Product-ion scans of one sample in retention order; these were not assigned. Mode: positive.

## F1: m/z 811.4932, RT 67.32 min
(794.468, 11) | (793.500, 9) | (752.679, 49)
(751.665, 100) | (712.688, 2) | (670.640, 3)
(628.669, 12) | (627.646, 10) | (626.508, 3)
(524.630, 2) | (342.082, 7) | (341.055, 4)
(340.092, 15) | (319.320, 5) | (185.086, 3)
(183.981, 19)

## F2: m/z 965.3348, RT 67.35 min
(949.035, 25) | (947.890, 100) | (946.826, 50)
(931.032, 9) | (908.054, 14) | (905.884, 24)
(904.777, 46) | (847.332, 8) | (833.671, 9)
(826.599, 8) | (683.729, 12) | (677.697, 8)
(656.634, 73) | (655.617, 16) | (645.833, 8)
(588.716, 9) | (434.339, 10) | (291.229, 13)

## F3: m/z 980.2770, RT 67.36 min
(429.088, 22) | (415.037, 45) | (400.983, 13)
(359.029, 95) | (355.070, 93) | (344.977, 20)
(341.018, 83) | (299.062, 89) | (285.010, 38)
(281.051, 100) | (266.999, 11) | (239.095, 39)
(225.043, 66) | (221.084, 95) | (207.032, 13)
(167.056, 13) | (149.045, 86) | (147.066, 12)

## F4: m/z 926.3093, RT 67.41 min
(909.175, 82) | (907.981, 56) | (866.810, 34)
(865.913, 48) | (373.118, 79) | (372.188, 76)
(371.232, 94) | (370.224, 29) | (299.149, 62)
(298.217, 43) | (297.175, 100) | (296.176, 39)
(295.145, 39) | (281.094, 38) | (223.121, 68)
(222.203, 39) | (221.065, 72) | (209.065, 36)

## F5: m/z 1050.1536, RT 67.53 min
(526.583, 50) | (525.580, 100) | (524.576, 51)
(508.573, 3) | (507.569, 6) | (506.565, 3)
(297.335, 8) | (296.331, 11) | (269.303, 8)
(268.300, 10)

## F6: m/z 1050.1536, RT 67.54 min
(526.618, 48) | (525.649, 100) | (524.682, 50)

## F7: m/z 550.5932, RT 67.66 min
(533.657, 42) | (532.679, 100) | (531.586, 4)
(495.440, 5) | (350.341, 5) | (312.378, 2)
(300.337, 4) | (298.294, 5) | (297.325, 4)
(296.329, 28) | (295.272, 6) | (294.290, 31)
(270.280, 5) | (268.299, 3) | (267.237, 11)

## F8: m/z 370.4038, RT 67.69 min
(362.341, 45) | (355.224, 97) | (328.372, 40)
(325.909, 48) | (324.966, 79) | (310.096, 38)
(300.329, 44) | (288.297, 44) | (282.061, 29)
(256.289, 29) | (244.187, 36) | (243.263, 36)
(224.032, 44) | (189.169, 29) | (149.033, 34)
(135.044, 34) | (106.106, 100) | (88.123, 29)

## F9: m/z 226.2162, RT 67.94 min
(209.070, 31) | (208.119, 91) | (185.197, 52)
(184.157, 59) | (181.127, 14) | (169.098, 9)
(167.119, 62) | (166.056, 100) | (164.017, 22)
(155.172, 10) | (153.174, 15) | (127.092, 14)
(126.059, 8) | (102.016, 11) | (94.092, 5)
(86.084, 40) | (72.067, 51) | (57.062, 6)

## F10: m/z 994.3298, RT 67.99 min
(369.122, 6) | (359.029, 3) | (355.070, 12)
(341.017, 3) | (313.113, 3) | (299.062, 36)
(295.103, 18) | (285.010, 4) | (281.051, 37)
(239.095, 40) | (227.022, 2) | (225.043, 74)
(221.084, 100) | (209.012, 5) | (207.032, 13)
(167.055, 8) | (149.045, 50) | (147.066, 7)

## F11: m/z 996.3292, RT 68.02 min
(355.070, 10) | (300.062, 10) | (299.062, 31)
(295.103, 16) | (282.052, 10) | (281.051, 34)
(240.096, 10) | (239.095, 38) | (227.039, 12)
(226.043, 17) | (225.043, 80) | (223.081, 18)
(222.085, 22) | (221.084, 100) | (207.032, 14)
(167.055, 11) | (149.045, 58) | (147.066, 9)

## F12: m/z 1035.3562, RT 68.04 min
(1026.939, 11) | (1019.101, 59) | (1018.032, 100)
(1000.940, 13) | (989.984, 10) | (978.996, 15)
(976.378, 12) | (939.713, 11) | (918.237, 14)
(913.640, 10) | (878.838, 10) | (847.813, 10)
(838.856, 12) | (769.716, 22) | (675.740, 15)
(660.927, 10) | (525.745, 23) | (511.711, 11)

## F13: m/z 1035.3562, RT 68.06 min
(1018.056, 57) | (1017.289, 85) | (1005.189, 19)
(1001.760, 35) | (974.853, 23) | (970.867, 21)
(968.022, 25) | (950.787, 17) | (875.930, 17)
(837.894, 29) | (770.678, 17) | (750.760, 17)
(627.573, 18) | (525.842, 22) | (524.537, 38)
(511.751, 100) | (502.423, 17) | (430.397, 42)

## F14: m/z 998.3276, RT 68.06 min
(301.059, 26) | (300.062, 18) | (299.062, 30)
(283.048, 22) | (282.052, 18) | (281.051, 34)
(241.092, 18) | (240.096, 15) | (239.095, 37)
(227.039, 43) | (226.043, 37) | (225.043, 99)
(223.081, 40) | (222.085, 39) | (221.085, 100)
(207.032, 18) | (151.042, 20) | (149.045, 87)

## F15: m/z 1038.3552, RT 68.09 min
(1029.521, 10) | (1021.124, 49) | (1020.160, 100)
(1003.853, 18) | (996.171, 10) | (994.104, 9)
(985.843, 44) | (980.035, 12) | (979.002, 10)
(977.619, 13) | (976.077, 14) | (924.116, 11)
(641.530, 9) | (639.512, 15) | (603.782, 12)
(593.682, 9) | (575.681, 18) | (436.483, 13)

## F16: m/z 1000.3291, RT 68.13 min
(357.071, 17) | (301.060, 28) | (299.063, 32)
(283.049, 33) | (281.051, 34) | (241.092, 31)
(240.095, 18) | (239.094, 40) | (227.040, 55)
(226.043, 56) | (225.043, 86) | (224.084, 23)
(223.081, 100) | (222.086, 56) | (221.085, 98)
(151.042, 38) | (150.044, 25) | (149.045, 100)

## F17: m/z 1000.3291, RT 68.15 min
(983.273, 33) | (982.089, 37) | (837.822, 43)
(373.130, 35) | (372.151, 59) | (371.131, 100)
(370.161, 38) | (369.219, 37) | (299.048, 41)
(298.132, 38) | (297.144, 89) | (296.151, 35)
(284.076, 33) | (283.137, 64) | (281.075, 38)
(223.058, 62) | (222.142, 45) | (221.096, 64)

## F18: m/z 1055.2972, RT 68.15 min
(415.036, 20) | (361.026, 19) | (360.029, 22)
(359.029, 49) | (357.068, 37) | (356.070, 40)
(355.070, 91) | (341.017, 52) | (300.062, 23)
(299.062, 67) | (285.010, 37) | (282.052, 20)
(281.051, 78) | (239.095, 37) | (225.043, 65)
(222.085, 19) | (221.084, 100) | (149.045, 86)

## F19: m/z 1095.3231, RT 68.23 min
(1079.347, 30) | (1078.225, 100) | (1060.529, 17)
(1054.143, 10) | (1046.602, 28) | (1039.024, 13)
(1037.325, 21) | (1036.382, 39) | (1034.095, 26)
(1011.124, 18) | (996.131, 14) | (927.066, 18)
(924.209, 18) | (851.852, 12) | (837.514, 12)
(830.772, 14) | (631.690, 10) | (464.321, 11)

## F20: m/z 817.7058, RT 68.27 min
(799.848, 32) | (186.027, 11) | (185.058, 26)
(184.034, 100)

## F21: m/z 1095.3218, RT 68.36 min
(1078.171, 57) | (1077.198, 100) | (1064.079, 20)
(1060.295, 30) | (1034.890, 40) | (1021.333, 17)
(1019.801, 32) | (935.927, 18) | (924.109, 24)
(811.691, 17) | (810.731, 21) | (778.741, 17)
(643.281, 19) | (519.705, 19) | (492.602, 28)
(490.444, 22) | (468.447, 31) | (363.395, 19)

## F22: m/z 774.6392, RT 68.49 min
(757.773, 2) | (756.868, 14) | (755.951, 5)
(731.366, 2) | (650.627, 2) | (633.707, 3)
(538.655, 3) | (390.337, 4) | (385.348, 2)
(183.972, 100)

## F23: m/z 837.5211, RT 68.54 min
(820.436, 2) | (778.774, 100) | (778.036, 6)
(654.773, 6) | (463.540, 16) | (340.077, 3)

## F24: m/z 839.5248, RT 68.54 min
(780.616, 100) | (779.612, 75) | (778.606, 5)
(656.625, 70) | (655.619, 73) | (654.614, 13)
(184.073, 13) | (146.982, 16)

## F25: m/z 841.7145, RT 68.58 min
(824.900, 3) | (823.815, 38) | (822.781, 2)
(794.683, 5) | (782.787, 11) | (781.792, 5)
(764.664, 5) | (183.957, 100)

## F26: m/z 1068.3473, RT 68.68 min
(355.071, 10) | (300.062, 11) | (299.062, 32)
(296.104, 6) | (295.103, 13) | (282.052, 12)
(281.051, 34) | (240.096, 9) | (239.095, 40)
(226.043, 16) | (225.043, 79) | (222.085, 22)
(221.085, 100) | (209.012, 7) | (207.033, 16)
(167.056, 10) | (149.045, 55) | (147.066, 8)

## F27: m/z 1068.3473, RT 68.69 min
(369.122, 3) | (359.030, 3) | (355.070, 12)
(341.017, 4) | (299.062, 34) | (295.103, 15)
(290.863, 3) | (285.010, 6) | (283.004, 3)
(281.051, 37) | (239.095, 33) | (225.043, 76)
(221.084, 100) | (209.012, 6) | (207.033, 14)
(167.055, 7) | (149.045, 47) | (147.065, 7)

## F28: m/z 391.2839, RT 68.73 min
(373.451, 2) | (279.166, 81) | (261.134, 11)
(166.998, 26) | (148.986, 100) | (113.063, 20)
(71.078, 9)

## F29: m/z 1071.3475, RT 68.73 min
(301.059, 12) | (300.062, 20) | (299.062, 35)
(283.049, 14) | (282.051, 18) | (281.051, 42)
(240.096, 16) | (239.095, 38) | (227.039, 21)
(226.043, 32) | (225.043, 98) | (223.081, 23)
(222.085, 34) | (221.084, 100) | (207.033, 18)
(167.056, 17) | (149.045, 82) | (147.066, 11)

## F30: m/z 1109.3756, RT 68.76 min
(1092.949, 34) | (1092.183, 100) | (1075.295, 25)
(1068.891, 18) | (1063.999, 20) | (1050.330, 33)
(1022.050, 24) | (1011.042, 19) | (1003.995, 17)
(992.959, 30) | (986.302, 23) | (966.741, 20)
(838.945, 40) | (837.878, 56) | (779.776, 17)
(638.735, 17) | (617.219, 24) | (504.653, 18)

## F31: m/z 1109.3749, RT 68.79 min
(1093.216, 15) | (1092.276, 41) | (1091.299, 100)
(1080.197, 16) | (1073.477, 39) | (1060.808, 14)
(1051.369, 13) | (1050.404, 18) | (1048.269, 17)
(921.551, 18) | (915.799, 17) | (837.905, 33)
(826.425, 14) | (778.940, 17) | (767.843, 16)
(532.494, 18) | (504.513, 20) | (388.364, 15)

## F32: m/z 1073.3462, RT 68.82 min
(301.059, 23) | (300.061, 19) | (299.062, 33)
(283.048, 24) | (282.051, 21) | (281.051, 27)
(241.091, 17) | (240.096, 19) | (239.095, 37)
(227.039, 46) | (226.043, 43) | (225.043, 91)
(223.081, 50) | (222.085, 56) | (221.084, 100)
(151.042, 22) | (150.044, 17) | (149.045, 73)

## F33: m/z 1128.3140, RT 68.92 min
(415.037, 24) | (400.984, 20) | (360.029, 29)
(359.029, 68) | (356.071, 37) | (355.070, 91)
(342.018, 26) | (341.018, 62) | (300.063, 22)
(299.062, 66) | (285.010, 52) | (281.052, 73)
(267.000, 19) | (239.095, 36) | (225.043, 82)
(222.085, 24) | (221.085, 100) | (149.045, 88)

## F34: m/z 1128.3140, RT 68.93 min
(429.089, 22) | (415.037, 30) | (400.985, 23)
(359.029, 75) | (355.070, 100) | (344.977, 19)
(341.018, 68) | (299.062, 77) | (285.010, 43)
(281.051, 75) | (266.999, 17) | (239.095, 35)
(225.043, 67) | (221.084, 98) | (207.032, 12)
(167.055, 12) | (149.045, 71) | (147.066, 13)

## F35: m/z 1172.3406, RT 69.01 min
(1155.297, 63) | (1154.234, 39) | (1105.686, 18)
(1086.275, 21) | (1054.217, 19) | (920.804, 100)
(919.660, 93) | (843.755, 19) | (837.896, 65)
(779.004, 43) | (620.831, 27) | (607.355, 23)
(571.663, 26) | (567.351, 18) | (547.564, 68)
(546.413, 21) | (533.532, 33) | (371.049, 24)

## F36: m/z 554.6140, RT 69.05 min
(536.794, 5) | (535.801, 100)

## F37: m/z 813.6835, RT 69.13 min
(795.894, 38) | (794.805, 3) | (755.934, 3)
(754.744, 7) | (753.726, 11) | (753.007, 2)
(689.935, 2) | (630.808, 2) | (574.866, 3)
(570.669, 2) | (558.651, 3) | (557.605, 3)
(183.994, 100)

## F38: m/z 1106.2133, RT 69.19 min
(554.518, 26) | (553.666, 100) | (552.951, 84)

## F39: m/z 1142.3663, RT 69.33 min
(369.122, 5) | (359.028, 4) | (355.070, 13)
(341.018, 4) | (299.062, 39) | (295.103, 14)
(285.009, 6) | (281.051, 43) | (266.999, 2)
(239.095, 41) | (227.022, 3) | (225.043, 88)
(221.084, 100) | (209.012, 7) | (207.033, 16)
(167.056, 9) | (149.045, 54) | (147.066, 9)

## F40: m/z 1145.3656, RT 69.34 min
(1128.566, 11) | (1085.189, 19) | (372.217, 36)
(371.238, 66) | (370.160, 100) | (369.247, 98)
(301.226, 26) | (300.113, 16) | (299.201, 13)
(297.172, 40) | (296.120, 41) | (295.072, 48)
(285.060, 13) | (284.134, 18) | (283.122, 21)
(282.015, 61) | (281.083, 63) | (248.950, 14)

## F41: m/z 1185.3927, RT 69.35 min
(1176.135, 42) | (1169.185, 23) | (1167.482, 85)
(1158.366, 31) | (1155.534, 57) | (1137.300, 20)
(1128.301, 25) | (1125.019, 21) | (914.173, 59)
(895.719, 27) | (646.777, 22) | (598.858, 22)
(585.693, 30) | (581.647, 22) | (577.117, 22)
(574.429, 100) | (517.192, 35) | (505.421, 40)

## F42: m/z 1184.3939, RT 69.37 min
(1167.105, 15) | (1166.304, 100) | (1149.422, 29)
(1128.129, 18) | (1122.225, 18) | (1098.818, 17)
(1079.130, 16) | (969.887, 18) | (900.191, 19)
(852.494, 20) | (830.026, 17) | (592.109, 19)
(576.450, 26) | (561.447, 18) | (546.533, 20)
(545.478, 24) | (510.653, 15) | (291.269, 17)

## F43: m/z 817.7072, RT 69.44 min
(799.830, 28) | (186.005, 8) | (185.015, 23)
(183.995, 100)

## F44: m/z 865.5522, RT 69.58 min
(848.808, 5) | (848.069, 14) | (847.055, 7)
(807.698, 8) | (806.885, 36) | (805.789, 75)
(804.832, 7) | (682.860, 6) | (681.843, 6)
(583.752, 2) | (552.740, 5) | (492.373, 5)
(491.676, 100) | (490.202, 4) | (472.274, 2)
(375.398, 4) | (340.063, 16) | (185.100, 2)

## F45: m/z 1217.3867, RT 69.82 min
(355.071, 12) | (299.061, 39) | (283.048, 7)
(282.050, 12) | (281.051, 30) | (239.095, 41)
(227.036, 9) | (226.043, 17) | (225.043, 88)
(223.080, 11) | (222.084, 20) | (221.085, 100)
(207.032, 11) | (167.056, 10) | (151.044, 6)
(150.045, 7) | (149.045, 68) | (147.066, 15)

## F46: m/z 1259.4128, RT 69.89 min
(1242.765, 31) | (1241.437, 100) | (1229.777, 23)
(1199.855, 18) | (1197.100, 48) | (1128.108, 20)
(1034.957, 19) | (933.048, 27) | (712.939, 58)
(657.703, 20) | (654.668, 25) | (653.846, 19)
(632.736, 31) | (631.006, 23) | (624.299, 18)
(606.746, 28) | (600.520, 20) | (493.519, 20)

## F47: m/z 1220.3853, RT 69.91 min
(1203.557, 32) | (1202.438, 39) | (1184.223, 16)
(1160.627, 21) | (636.696, 19) | (372.229, 27)
(371.134, 52) | (370.155, 24) | (369.130, 100)
(301.075, 27) | (299.993, 17) | (297.045, 45)
(295.027, 59) | (283.156, 15) | (282.068, 36)
(281.045, 53) | (266.978, 18) | (264.997, 20)

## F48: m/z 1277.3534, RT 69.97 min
(1260.305, 16) | (1242.300, 12) | (504.142, 20)
(503.148, 62) | (430.175, 48) | (429.134, 100)
(359.078, 19) | (356.175, 46) | (355.077, 92)
(342.004, 25) | (341.072, 39) | (328.018, 11)
(327.021, 18) | (325.079, 18) | (299.011, 12)
(282.142, 17) | (281.028, 50) | (267.000, 10)

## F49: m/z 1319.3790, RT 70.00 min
(1301.545, 44) | (1288.976, 41) | (1283.542, 100)
(1259.940, 31) | (1222.464, 48) | (1133.367, 37)
(1103.035, 37) | (1050.400, 26) | (943.373, 39)
(863.010, 26) | (792.613, 34) | (709.782, 30)
(708.733, 45) | (698.856, 28) | (682.752, 34)
(681.702, 41) | (680.754, 35) | (630.773, 32)

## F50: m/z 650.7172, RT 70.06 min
(633.757, 100) | (632.921, 19) | (631.983, 4)
(155.149, 4) | (153.156, 3) | (141.049, 2)
(139.061, 2)

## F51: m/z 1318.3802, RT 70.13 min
(1301.276, 26) | (1300.440, 100) | (1259.974, 30)
(1254.700, 22) | (1244.056, 15) | (1209.481, 17)
(1148.398, 15) | (1094.336, 16) | (1043.804, 15)
(1028.371, 23) | (1020.934, 19) | (959.055, 18)
(901.867, 14) | (790.578, 21) | (711.651, 15)
(710.599, 20) | (593.238, 20) | (548.704, 17)

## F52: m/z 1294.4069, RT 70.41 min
(1277.419, 86) | (1276.365, 60) | (1261.038, 54)
(1250.728, 25) | (1234.394, 26) | (1098.180, 33)
(1060.094, 43) | (1043.059, 27) | (1036.483, 28)
(1024.265, 31) | (1010.131, 30) | (1006.076, 30)
(809.783, 24) | (684.841, 28) | (669.721, 100)
(667.572, 45) | (535.155, 24) | (369.247, 30)

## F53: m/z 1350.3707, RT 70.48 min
(1333.380, 19) | (504.265, 22) | (503.184, 24)
(430.172, 48) | (429.107, 100) | (415.064, 7)
(369.162, 6) | (359.095, 7) | (356.169, 45)
(355.070, 88) | (342.123, 15) | (341.062, 37)
(326.963, 6) | (326.138, 9) | (325.032, 22)
(295.070, 10) | (282.085, 6) | (281.013, 23)

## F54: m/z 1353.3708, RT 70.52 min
(1335.356, 15) | (1293.357, 17) | (1135.221, 11)
(504.330, 16) | (503.295, 17) | (431.148, 42)
(430.200, 46) | (429.172, 70) | (361.096, 14)
(359.069, 16) | (357.116, 23) | (356.119, 29)
(355.075, 100) | (343.155, 18) | (342.025, 29)
(341.020, 62) | (325.041, 12) | (280.982, 15)

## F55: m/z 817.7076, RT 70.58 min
(799.800, 34) | (186.002, 7) | (185.015, 21)
(183.997, 100)

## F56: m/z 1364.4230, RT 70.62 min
(765.655, 5) | (618.431, 6) | (300.061, 10)
(299.061, 39) | (285.010, 7) | (282.052, 8)
(281.051, 45) | (266.999, 7) | (239.095, 28)
(226.042, 14) | (225.043, 100) | (222.085, 9)
(221.084, 90) | (209.011, 10) | (207.033, 20)
(167.056, 15) | (149.045, 59) | (147.065, 8)

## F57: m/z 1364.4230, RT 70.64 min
(1347.705, 10) | (1347.070, 12) | (1321.201, 3)
(1302.067, 4) | (1248.427, 5) | (740.805, 13)
(737.985, 6) | (728.590, 5) | (709.579, 5)
(621.420, 4) | (442.948, 8) | (415.128, 3)
(370.162, 55) | (369.083, 100) | (296.114, 20)
(295.033, 48) | (282.062, 7) | (281.032, 30)

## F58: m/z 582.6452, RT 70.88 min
(564.834, 9) | (563.856, 100)

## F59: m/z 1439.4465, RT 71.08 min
(1437.503, 27) | (1424.205, 21) | (1422.618, 100)
(1396.758, 18) | (1395.980, 18) | (1366.479, 32)
(1347.972, 23) | (1159.297, 38) | (865.043, 18)
(836.952, 28) | (835.943, 36) | (831.989, 22)
(800.863, 25) | (649.532, 20) | (590.743, 26)
(563.602, 20) | (370.031, 24) | (369.220, 40)

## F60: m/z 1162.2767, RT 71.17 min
(582.645, 50) | (581.643, 100) | (580.639, 49)
(563.632, 2)

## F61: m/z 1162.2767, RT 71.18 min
(582.771, 47) | (581.809, 100) | (580.821, 50)

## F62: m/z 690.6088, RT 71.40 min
(627.218, 4) | (592.220, 3) | (510.058, 4)
(402.746, 4) | (341.766, 4) | (340.357, 100)
(338.225, 3) | (312.326, 84) | (284.296, 6)
(232.742, 3) | (184.073, 6) | (97.101, 5)

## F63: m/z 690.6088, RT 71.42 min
(673.804, 77) | (672.865, 58) | (672.042, 23)
(663.164, 8) | (655.955, 6) | (655.291, 9)
(632.704, 7) | (630.739, 8) | (616.684, 8)
(591.141, 6) | (576.985, 6) | (545.589, 6)
(493.791, 6) | (448.244, 5) | (392.368, 5)
(371.413, 38) | (370.428, 100) | (313.215, 5)

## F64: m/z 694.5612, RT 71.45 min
(694.561, 82) | (369.352, 6) | (326.217, 22)
(325.214, 100)

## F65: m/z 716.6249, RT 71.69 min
(639.256, 49) | (567.000, 41) | (430.393, 40)
(318.678, 39) | (289.194, 45) | (288.184, 38)
(264.233, 39) | (222.254, 38) | (212.074, 46)
(200.060, 39) | (186.018, 37) | (184.074, 100)
(176.012, 36) | (133.086, 55) | (125.134, 36)
(124.135, 42) | (123.116, 62) | (109.101, 77)

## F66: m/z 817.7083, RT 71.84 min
(799.833, 36) | (676.791, 2) | (581.675, 6)
(185.937, 12) | (184.968, 29) | (183.999, 100)

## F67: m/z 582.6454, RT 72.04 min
(565.746, 4) | (564.796, 52) | (563.835, 100)

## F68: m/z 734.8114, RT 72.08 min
(717.841, 100) | (717.018, 21) | (716.004, 6)
(370.447, 4) | (211.036, 3) | (195.169, 4)
(184.001, 15) | (183.157, 2) | (169.082, 3)
(155.089, 2) | (139.073, 3)

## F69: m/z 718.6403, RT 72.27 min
(656.332, 2) | (594.645, 3) | (577.521, 4)
(548.151, 3) | (459.204, 2) | (441.145, 2)
(426.316, 3) | (340.357, 100) | (326.318, 2)
(323.690, 3) | (281.338, 2) | (264.104, 2)
(206.096, 2) | (184.073, 53) | (123.117, 3)
(112.841, 2) | (109.101, 4) | (95.085, 3)

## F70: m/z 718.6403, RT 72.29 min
(701.856, 31) | (701.032, 19) | (699.981, 3)
(684.172, 3) | (673.988, 2) | (660.659, 3)
(658.905, 3) | (577.633, 26) | (371.451, 52)
(370.411, 100) | (368.733, 3) | (351.404, 4)
(310.980, 2) | (273.320, 3) | (184.092, 5)

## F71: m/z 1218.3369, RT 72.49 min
(611.681, 6) | (610.677, 60) | (609.674, 100)
(608.671, 47) | (591.664, 3) | (353.397, 2)
(352.394, 3) | (296.331, 3)

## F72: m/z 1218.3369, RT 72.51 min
(610.770, 43) | (609.813, 100) | (608.853, 54)

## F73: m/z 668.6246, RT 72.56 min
(651.917, 10) | (650.755, 31) | (649.812, 4)
(647.359, 3) | (632.590, 3) | (622.744, 5)
(612.767, 3) | (610.673, 6) | (609.813, 3)
(519.511, 3) | (513.614, 4) | (415.497, 4)
(371.352, 83) | (370.413, 100) | (369.401, 49)
(311.334, 20) | (283.226, 11) | (202.141, 3)

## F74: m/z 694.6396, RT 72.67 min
(686.081, 2) | (677.874, 46) | (676.803, 12)
(675.935, 8) | (659.865, 2) | (640.936, 2)
(606.057, 2) | (388.431, 3) | (371.429, 76)
(370.409, 100) | (369.384, 58) | (327.344, 5)
(243.244, 2)

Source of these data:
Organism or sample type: Homo sapiens
Acquired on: LTQ Orbitrap Velos
This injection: material: primary lung fibroblasts; method: lipidomics LC-MS/MS, positive mode, HSS T3, LTQ Orbitrap Velos; treatment: icMERS-CoV infection; time: 12 h
Project: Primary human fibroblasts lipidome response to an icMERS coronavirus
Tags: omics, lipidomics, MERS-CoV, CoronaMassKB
